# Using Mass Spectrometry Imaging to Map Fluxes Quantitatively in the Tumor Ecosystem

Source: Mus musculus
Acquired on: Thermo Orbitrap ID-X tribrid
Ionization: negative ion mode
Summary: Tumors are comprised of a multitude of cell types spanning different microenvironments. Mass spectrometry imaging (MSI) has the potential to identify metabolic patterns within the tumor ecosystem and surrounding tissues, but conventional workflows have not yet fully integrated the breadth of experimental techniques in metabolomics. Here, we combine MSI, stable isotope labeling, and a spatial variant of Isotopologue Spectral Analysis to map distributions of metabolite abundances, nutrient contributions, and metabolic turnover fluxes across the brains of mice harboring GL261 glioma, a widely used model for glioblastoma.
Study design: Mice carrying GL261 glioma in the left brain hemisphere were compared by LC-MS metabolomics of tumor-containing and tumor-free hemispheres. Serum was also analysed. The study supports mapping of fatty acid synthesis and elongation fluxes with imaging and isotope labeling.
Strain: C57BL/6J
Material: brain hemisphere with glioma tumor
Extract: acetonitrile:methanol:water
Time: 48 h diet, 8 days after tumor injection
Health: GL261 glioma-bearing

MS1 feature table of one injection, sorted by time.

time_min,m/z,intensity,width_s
4.20,126.905,2.4e4,56
4.20,132.868,1.6e4,11
4.20,132.900,9.3e3,11
4.20,157.123,8.7e3,20
4.20,709.019,8.7e3,9
4.20,573.127,7.9e3,13
4.20,140.986,7.6e3,28
4.20,125.899,6.4e3,35
4.20,134.047,5.7e3,20
4.20,614.283,4.4e3,11
4.20,397.080,4.3e3,11
4.20,615.035,4.1e3,9
4.20,237.025,3.0e3,16
4.20,294.179,2.7e3,13
4.20,93.009,2.5e3,31
4.20,839.209,2.0e3,7
4.20,164.072,1.9e3,20
4.20,112.012,1.9e3,18
4.20,113.055,1.7e3,13
4.20,138.890,1.6e3,20
4.20,68.996,1.4e3,28
4.23,123.902,2.3e4,70
4.23,98.967,1.6e4,9
4.23,92.928,1.6e4,7
4.23,173.057,1.5e4,9
4.23,87.009,1.2e4,33
4.23,226.990,7.3e3,13
4.23,137.892,7.0e3,26
4.23,102.020,6.7e3,24
4.23,286.912,5.1e3,22
4.23,187.097,5.1e3,9
4.23,114.936,4.7e3,20
4.23,173.497,3.6e3,11
4.23,399.077,3.4e3,13
4.23,227.008,2.9e3,11
4.23,133.050,2.0e3,18
4.23,593.114,2.0e3,11
4.23,241.217,2.0e3,18
4.23,330.918,1.8e3,16
4.26,119.035,2.7e4,7
4.26,227.003,9.0e3,11
4.26,312.908,6.8e3,15
4.26,78.967,6.4e3,31
4.26,227.005,6.2e3,11
4.26,132.030,4.6e3,9
4.26,167.837,4.4e3,15
4.26,170.997,3.9e3,77
4.26,227.007,3.8e3,13
4.26,259.130,3.5e3,11
4.26,449.025,3.2e3,16
4.26,121.041,3.1e3,20
4.26,341.072,2.7e3,7
4.26,103.042,2.7e3,11
4.26,819.381,2.5e3,16
4.26,136.862,1.9e3,26
4.26,621.544,1.5e3,26
4.26,132.954,1.5e3,9
4.29,199.805,1.4e4,9
4.29,187.042,7.6e3,9
4.29,614.536,5.7e3,15
4.29,162.839,5.5e3,7
4.29,124.988,5.1e3,16
4.29,160.842,4.6e3,7
4.29,83.014,4.5e3,37
4.29,135.028,3.4e3,14
4.29,177.040,3.1e3,26
4.29,264.088,3.0e3,11
4.29,142.997,2.9e3,11
4.29,130.957,2.8e3,15
4.29,161.045,2.7e3,28
4.29,650.134,2.6e3,16
4.29,130.051,1.7e3,85
4.29,145.062,1.7e3,17
4.29,390.886,1.7e3,13
4.29,119.947,1.5e3,20
4.32,112.985,2.7e4,72
4.32,195.811,2.5e4,9
4.32,132.868,2.4e4,9
4.32,98.967,1.9e4,7
4.32,327.057,1.5e4,9
4.32,94.925,1.4e4,7
4.32,210.932,1.3e4,24
4.32,246.057,9.8e3,18
4.32,196.065,9.0e3,16
4.32,187.061,7.9e3,9
4.32,163.061,7.2e3,9
4.32,181.028,6.2e3,6
4.32,136.890,5.7e3,7
4.32,316.981,4.8e3,9
4.32,136.863,4.7e3,20
4.32,239.003,4.6e3,9
4.32,650.141,4.3e3,13
4.32,169.834,3.8e3,13
4.32,245.007,3.7e3,16
4.32,127.897,3.6e3,58
4.32,228.088,3.4e3,13
4.32,201.802,3.4e3,9
4.32,174.012,2.8e3,24
4.32,153.868,2.4e3,18
4.32,225.026,2.3e3,7
